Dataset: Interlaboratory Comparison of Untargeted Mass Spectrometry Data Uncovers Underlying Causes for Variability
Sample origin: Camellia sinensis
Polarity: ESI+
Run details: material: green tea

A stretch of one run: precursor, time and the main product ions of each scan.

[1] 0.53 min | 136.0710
67.9915 (12), 76.9966 (35), 86.0046 (40), 97.9949 (50), 98.9618 (30), 99.0128 (9), 99.9882 (8), 107.0002 (100), 107.9951 (7), 108.0192 (12), 108.9968 (6), 116.0053 (76), 117.0059 (11), 119.0353 (36)

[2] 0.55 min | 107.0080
64.0497 (100), 86.0054 (63), 89.0111 (66), 101.1307 (39)

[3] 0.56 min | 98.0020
74.0968 (100), 80.9704 (61)

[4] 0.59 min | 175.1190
76.9977 (9), 79.0210 (7), 84.0434 (9), 86.0046 (12), 97.9950 (53), 98.9896 (8), 107.0004 (100), 108.9950 (7), 116.0065 (91), 117.0057 (7), 134.9591 (9), 137.0028 (28), 138.0007 (8), 158.0816 (23)

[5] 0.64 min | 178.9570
76.9980 (9), 84.9604 (9), 86.0042 (24), 97.9694 (65), 97.9947 (39), 100.9586 (8), 107.0001 (84), 116.0067 (67), 117.0043 (12), 120.9889 (18), 134.9555 (44), 139.0004 (100), 141.0010 (24), 141.9597 (35)

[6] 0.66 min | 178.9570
84.9609 (23), 86.0072 (11), 95.9744 (11), 97.9689 (100), 97.9946 (39), 98.9634 (13), 107.0009 (83), 113.9611 (10), 116.0054 (54), 120.9898 (27), 134.9570 (60), 139.0017 (70), 140.9986 (15), 141.9591 (33)

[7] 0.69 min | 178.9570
76.9990 (14), 84.9596 (10), 86.0049 (17), 95.9742 (10), 97.9692 (100), 97.9951 (38), 107.0000 (89), 116.0055 (65), 117.0034 (11), 120.9895 (24), 134.9567 (49), 139.0011 (69), 140.9999 (23), 141.9611 (34)

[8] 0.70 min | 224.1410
58.0659 (4), 60.0807 (3), 79.0541 (10), 91.0555 (2), 93.0704 (37), 94.0750 (3), 119.0501 (4), 121.0655 (36), 122.0685 (3), 146.9958 (4), 148.9564 (4), 150.9516 (3), 165.0557 (100), 166.0592 (12)

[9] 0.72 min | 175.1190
84.0448 (35), 85.0285 (2), 85.0484 (2), 97.9948 (5), 102.0561 (2), 107.0004 (9), 116.0062 (8), 129.1029 (23), 130.0505 (17), 130.0864 (5), 130.1046 (2), 137.0017 (3), 158.0816 (100), 159.0851 (10)

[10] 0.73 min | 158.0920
67.9918 (6), 76.9990 (14), 79.0210 (8), 85.0294 (13), 86.0040 (19), 97.9945 (62), 98.9916 (11), 99.9915 (7), 107.0002 (100), 107.9970 (13), 116.0062 (66), 117.0057 (8), 130.0868 (20), 137.0024 (6)

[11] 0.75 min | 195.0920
106.9995 (1), 110.0717 (3), 113.9647 (3), 114.9476 (1), 115.9372 (1), 116.0051 (1), 118.9256 (9), 133.9493 (12), 134.9559 (11), 135.0486 (2), 136.9295 (2), 138.0668 (34), 139.0691 (2), 195.0884 (100)

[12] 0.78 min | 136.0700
67.9930 (10), 76.9987 (26), 79.0230 (11), 86.0053 (42), 91.0551 (12), 96.9625 (13), 97.9935 (63), 98.9625 (70), 98.9853 (51), 107.0009 (100), 109.0109 (9), 116.0053 (77), 116.9740 (8), 119.0347 (31)

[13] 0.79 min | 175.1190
76.9980 (13), 79.0212 (8), 84.0434 (11), 86.0041 (17), 96.9631 (7), 97.9954 (36), 107.0003 (100), 107.9987 (9), 116.0066 (87), 117.0044 (13), 134.9567 (22), 137.0017 (27), 158.0826 (28), 158.9613 (9)

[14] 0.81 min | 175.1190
76.9966 (6), 79.0219 (7), 86.0046 (11), 96.9618 (11), 97.9715 (6), 97.9943 (51), 107.0001 (100), 107.9990 (6), 116.0060 (80), 117.9347 (5), 134.9569 (20), 137.0017 (22), 138.0004 (9), 158.0816 (32)

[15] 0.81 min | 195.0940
72.9364 (5), 105.9182 (3), 110.0723 (8), 113.9645 (14), 115.9391 (5), 118.9255 (18), 133.9489 (43), 134.9555 (19), 135.0459 (7), 136.9308 (4), 136.9512 (3), 138.0668 (100), 139.0675 (6), 156.9818 (5)

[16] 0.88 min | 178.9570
84.9605 (18), 86.0044 (10), 95.9726 (15), 97.9683 (100), 97.9932 (27), 98.9621 (21), 100.9333 (13), 107.0007 (33), 107.9991 (10), 116.0053 (39), 120.9898 (27), 134.9559 (46), 139.0006 (70), 141.9582 (39)

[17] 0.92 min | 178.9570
76.9994 (7), 84.9594 (21), 95.9730 (13), 97.9690 (100), 97.9957 (18), 98.9613 (7), 100.9328 (12), 107.0010 (29), 116.0053 (26), 120.9896 (13), 134.9569 (26), 139.0007 (74), 141.9583 (41), 157.0148 (9)

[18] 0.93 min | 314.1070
97.0290 (38), 98.0320 (2), 136.0626 (100), 137.0651 (8), 143.0170 (4), 153.0188 (2), 161.0276 (2), 164.0575 (6), 178.0726 (4), 179.0387 (4), 248.0800 (2), 250.0945 (3), 278.0734 (3), 296.0820 (10)

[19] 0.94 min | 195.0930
72.9374 (8), 79.0206 (5), 105.9179 (3), 110.0711 (7), 113.9440 (3), 113.9644 (14), 115.9388 (11), 118.9248 (39), 133.9489 (48), 134.9562 (30), 135.0453 (9), 136.9303 (9), 138.0666 (100), 139.0694 (7)

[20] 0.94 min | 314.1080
97.0289 (45), 98.0322 (2), 136.0625 (100), 137.0639 (8), 143.0163 (3), 153.0188 (6), 161.0268 (3), 164.0569 (5), 178.0737 (5), 179.0364 (4), 248.0771 (2), 250.0955 (3), 278.0688 (2), 296.0825 (8)

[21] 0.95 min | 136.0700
69.0445 (9), 76.9989 (24), 86.0043 (20), 96.9610 (21), 97.9954 (40), 98.9620 (60), 98.9841 (27), 99.9929 (10), 107.0003 (66), 108.0006 (14), 110.0686 (12), 116.0058 (100), 117.0026 (9), 119.0328 (13)

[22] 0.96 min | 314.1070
97.0283 (42), 136.0620 (100), 137.0649 (7), 143.0169 (4), 148.9970 (3), 153.0189 (23), 161.0262 (4), 164.0563 (4), 171.0310 (3), 178.0804 (3), 179.0363 (5), 248.0728 (2), 250.0939 (2), 296.0798 (7)

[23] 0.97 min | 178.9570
84.9605 (7), 86.0052 (6), 95.9733 (11), 97.9690 (100), 97.9940 (22), 98.9623 (11), 106.9993 (24), 108.9947 (6), 113.9628 (6), 116.0071 (31), 120.9909 (18), 134.9566 (26), 139.0013 (39), 141.9598 (36)

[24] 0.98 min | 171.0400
71.9283 (11), 89.9402 (94), 96.9614 (74), 107.0134 (21), 109.0285 (39), 112.9561 (85), 113.9588 (11), 125.0242 (22), 127.0397 (45), 128.9514 (52), 129.9549 (11), 130.9675 (100), 131.9301 (10), 153.0188 (83)

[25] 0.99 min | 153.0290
70.9579 (3), 72.9372 (49), 73.9368 (2), 74.9388 (3), 79.0196 (8), 106.9983 (2), 107.0117 (4), 111.9671 (5), 113.9640 (100), 114.9696 (3), 115.9673 (3), 116.0079 (3), 125.0240 (39), 126.0270 (3)

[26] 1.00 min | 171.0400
71.9301 (11), 81.0346 (17), 89.0720 (7), 89.9402 (70), 96.9618 (61), 107.0129 (28), 109.0297 (60), 112.9560 (71), 125.0232 (27), 127.0392 (53), 128.9514 (36), 130.9674 (76), 153.0184 (100), 154.0196 (8)

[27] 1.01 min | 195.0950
72.9363 (4), 105.9179 (3), 110.0728 (3), 113.9399 (4), 113.9647 (12), 115.9375 (7), 118.9254 (27), 133.9492 (35), 134.9565 (24), 135.0442 (4), 135.9450 (4), 136.9317 (8), 138.0670 (100), 139.0662 (6)

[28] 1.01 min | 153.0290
70.9429 (4), 70.9572 (4), 72.9374 (51), 79.0171 (11), 107.0010 (8), 107.0132 (6), 111.9697 (2), 111.9854 (3), 113.9645 (100), 114.9648 (4), 115.9634 (3), 116.0070 (2), 125.0243 (39), 126.0262 (5)

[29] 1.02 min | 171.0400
71.9291 (10), 72.9380 (10), 81.0339 (14), 89.9406 (84), 96.9614 (79), 107.0131 (37), 109.0292 (63), 112.9565 (99), 113.9621 (12), 125.0249 (25), 127.0390 (57), 128.9514 (51), 130.9672 (100), 153.0186 (91)

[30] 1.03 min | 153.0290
70.9409 (2), 70.9572 (4), 72.9374 (42), 79.0188 (6), 97.9957 (2), 107.0008 (3), 107.0147 (2), 111.9681 (4), 111.9856 (3), 113.9642 (100), 114.9664 (7), 116.0061 (4), 125.0245 (22), 139.0020 (3)

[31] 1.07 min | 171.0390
81.0340 (18), 89.9404 (35), 96.9613 (29), 107.0128 (28), 109.0289 (65), 110.0328 (5), 112.9565 (39), 125.0238 (25), 127.0396 (50), 128.9513 (30), 129.9545 (5), 130.9669 (40), 153.0190 (100), 154.0203 (11)

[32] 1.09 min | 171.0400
72.9368 (4), 81.0344 (10), 89.9405 (28), 96.9618 (35), 107.0131 (23), 109.0291 (46), 112.9571 (36), 125.0246 (21), 127.0396 (41), 128.9521 (17), 130.9669 (32), 135.0092 (7), 153.0186 (100), 154.0235 (7)

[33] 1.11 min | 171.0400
71.9294 (12), 72.9370 (9), 81.0340 (10), 89.9405 (94), 96.9610 (81), 107.0135 (22), 109.0281 (48), 112.9569 (100), 113.9643 (12), 125.0238 (27), 127.0394 (38), 128.9522 (48), 130.9671 (90), 153.0192 (84)

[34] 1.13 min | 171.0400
71.9309 (11), 89.9404 (88), 96.9612 (60), 97.9626 (7), 107.0132 (17), 109.0295 (19), 112.9549 (73), 113.9635 (11), 125.0237 (17), 127.0390 (15), 128.9522 (32), 129.9542 (10), 130.9670 (100), 153.0175 (34)

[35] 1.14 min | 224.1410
79.0558 (9), 93.0703 (40), 97.9692 (12), 101.9509 (9), 119.0490 (5), 121.0652 (24), 133.9489 (5), 141.9366 (4), 141.9585 (5), 150.9509 (4), 153.0202 (4), 165.0559 (100), 166.0594 (10), 178.0731 (15)

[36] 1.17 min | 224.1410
60.0809 (4), 62.0168 (3), 79.0530 (6), 93.0704 (28), 94.0730 (3), 97.9690 (11), 101.9218 (3), 101.9520 (4), 119.0486 (4), 121.0657 (28), 150.9519 (3), 165.0553 (100), 166.0590 (6), 178.0724 (4)

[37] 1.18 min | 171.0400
71.9298 (19), 72.9373 (10), 89.9402 (86), 96.9616 (83), 97.9637 (7), 109.0294 (9), 112.9567 (100), 113.9622 (13), 125.0255 (7), 127.0375 (11), 128.9519 (52), 129.9537 (14), 130.9676 (89), 153.0190 (30)

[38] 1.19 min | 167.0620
84.9603 (10), 94.9664 (6), 96.9619 (100), 110.9626 (6), 111.9849 (6), 114.9851 (6), 124.0517 (10), 124.9589 (6), 126.9539 (6), 128.9516 (91), 128.9725 (6), 149.0462 (9), 150.9522 (9), 153.0188 (12)

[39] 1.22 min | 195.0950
71.9496 (3), 72.9371 (11), 79.0219 (3), 110.0717 (8), 113.9643 (27), 115.9387 (5), 118.9260 (25), 133.9487 (36), 134.9560 (19), 135.0448 (14), 135.9438 (4), 136.9330 (4), 138.0664 (100), 139.0699 (10)

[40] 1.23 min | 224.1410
79.0559 (5), 93.0708 (39), 97.9710 (13), 99.9717 (4), 101.9518 (7), 113.9643 (4), 119.0504 (6), 121.0647 (32), 134.9563 (3), 141.9602 (7), 148.9569 (4), 150.9530 (3), 165.0554 (100), 166.0599 (8)

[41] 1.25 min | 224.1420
79.0541 (8), 93.0703 (44), 94.0741 (5), 97.9690 (14), 101.9500 (7), 113.9651 (10), 119.0496 (10), 121.0654 (31), 138.9705 (6), 141.9375 (3), 141.9602 (8), 142.9766 (4), 165.0550 (100), 166.0578 (12)

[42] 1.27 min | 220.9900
93.0703 (29), 97.9694 (18), 101.9490 (11), 119.0495 (17), 121.0658 (35), 134.9570 (80), 135.9594 (7), 136.9547 (12), 163.0367 (13), 165.0554 (100), 178.1256 (12), 178.9458 (17), 179.9509 (83), 197.9602 (11)

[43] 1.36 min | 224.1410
60.0808 (5), 79.0550 (7), 93.0705 (30), 97.9702 (20), 101.9506 (11), 119.0485 (13), 121.0659 (30), 122.0679 (4), 137.9634 (4), 138.9708 (4), 141.9589 (15), 148.9593 (4), 165.0559 (100), 166.0592 (12)

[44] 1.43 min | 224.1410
58.0645 (5), 79.0537 (7), 93.0696 (30), 94.0703 (3), 97.9699 (16), 101.9507 (7), 113.9627 (3), 119.0487 (5), 121.0654 (35), 137.9624 (3), 141.9368 (3), 141.9595 (8), 165.0552 (100), 166.0587 (14)

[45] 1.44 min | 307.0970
139.0397 (100), 140.0425 (9), 151.0409 (5), 163.0407 (11), 168.9175 (2), 169.0494 (5), 181.0505 (10), 205.0475 (1), 223.0619 (3), 230.9141 (11), 232.8999 (1), 247.0579 (1), 249.8757 (1), 289.0696 (2)

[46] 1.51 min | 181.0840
97.9692 (7), 108.0563 (14), 110.0717 (16), 122.0596 (5), 135.0673 (20), 137.0830 (47), 138.0672 (69), 139.0693 (6), 163.0621 (100), 164.0641 (10)

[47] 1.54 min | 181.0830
97.9690 (78), 100.9333 (8), 108.0559 (12), 110.0717 (14), 135.0440 (30), 135.0664 (24), 137.0832 (44), 138.0664 (48), 141.9587 (35), 145.0282 (8), 153.0538 (12), 163.0399 (90), 163.0617 (100), 164.0426 (11)

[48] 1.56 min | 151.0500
70.9420 (4), 70.9578 (4), 72.9371 (50), 95.0506 (4), 102.9302 (2), 107.0489 (3), 111.9693 (5), 113.9643 (100), 123.0442 (50), 124.0490 (5), 125.0598 (8), 133.0295 (30), 134.0345 (4), 136.0398 (4)

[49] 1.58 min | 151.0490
70.9413 (3), 70.9548 (2), 70.9618 (2), 72.9366 (43), 77.0397 (2), 107.0539 (1), 111.9710 (8), 113.9643 (100), 123.0442 (13), 132.9394 (3), 133.0293 (4), 134.0327 (2), 135.9280 (2), 136.0392 (4)

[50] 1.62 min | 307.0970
123.0433 (1), 139.0397 (100), 140.0435 (10), 151.0398 (7), 163.0394 (11), 164.0431 (1), 169.0500 (5), 181.0509 (10), 195.0663 (3), 223.0598 (3), 230.9069 (1), 230.9183 (3), 247.0664 (1), 289.0709 (2)

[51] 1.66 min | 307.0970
84.0813 (4), 139.0394 (100), 140.0417 (10), 151.0381 (8), 163.0390 (11), 169.0487 (3), 181.0508 (11), 207.9442 (3), 215.1394 (12), 223.0596 (3), 230.9178 (4), 243.1724 (9), 249.8721 (2), 289.0669 (3)

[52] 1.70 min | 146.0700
62.0181 (16), 89.9403 (54), 91.0528 (26), 96.9613 (67), 103.9548 (19), 105.9551 (29), 106.9777 (20), 112.9567 (89), 114.9871 (33), 116.9077 (14), 118.0642 (100), 119.0486 (21), 130.9643 (19), 134.9207 (31)

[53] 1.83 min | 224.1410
79.0532 (7), 93.0705 (29), 97.9696 (26), 101.9501 (8), 113.9602 (3), 113.9673 (6), 119.0490 (8), 121.0664 (29), 122.0664 (4), 141.9577 (11), 141.9665 (3), 165.0562 (100), 166.0574 (15), 182.9588 (3)

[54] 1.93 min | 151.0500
72.9371 (36), 77.0391 (6), 79.0569 (4), 95.0497 (7), 105.0349 (5), 107.0518 (4), 111.9680 (8), 113.9641 (79), 123.0442 (100), 124.0484 (8), 125.0582 (5), 133.0291 (54), 134.0268 (7), 135.0442 (6)

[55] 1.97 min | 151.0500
70.9412 (5), 70.9595 (2), 71.9522 (2), 72.9370 (50), 77.0375 (2), 95.0477 (2), 105.0348 (2), 111.9676 (12), 111.9866 (2), 113.9643 (100), 123.0454 (18), 124.0521 (3), 125.0552 (2), 133.0295 (7)

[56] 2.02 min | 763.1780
139.0395 (37), 151.0396 (20), 155.0341 (21), 179.0353 (17), 263.0545 (30), 275.0547 (18), 277.0690 (15), 287.0553 (58), 299.0554 (15), 305.0659 (100), 306.0689 (18), 317.0655 (33), 425.0864 (51), 443.0977 (44)

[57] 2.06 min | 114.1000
58.0671 (6), 59.0731 (23), 66.0414 (8), 72.0443 (35), 72.9365 (100), 73.9405 (6), 74.0077 (14), 77.0375 (7), 82.9537 (9), 111.8698 (33)

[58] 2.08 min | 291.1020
123.0447 (44), 124.0481 (4), 139.0398 (100), 139.0734 (3), 140.0430 (8), 147.0447 (17), 151.0393 (3), 161.0603 (2), 165.0553 (22), 166.0586 (2), 169.0500 (3), 207.0653 (15), 249.0764 (3), 273.0757 (3)

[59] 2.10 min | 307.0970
123.0470 (2), 139.0394 (100), 140.0421 (8), 147.0427 (3), 151.0387 (5), 163.0385 (11), 169.0503 (3), 180.9622 (1), 181.0499 (12), 195.0642 (4), 223.0609 (3), 230.9226 (2), 247.0572 (2), 289.0684 (3)

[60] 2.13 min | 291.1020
123.0452 (41), 124.0485 (3), 139.0394 (100), 140.0424 (11), 147.0441 (15), 148.0470 (2), 151.0413 (3), 161.0592 (3), 163.0394 (3), 165.0555 (21), 169.0509 (4), 207.0650 (16), 273.0767 (3), 275.0547 (2)
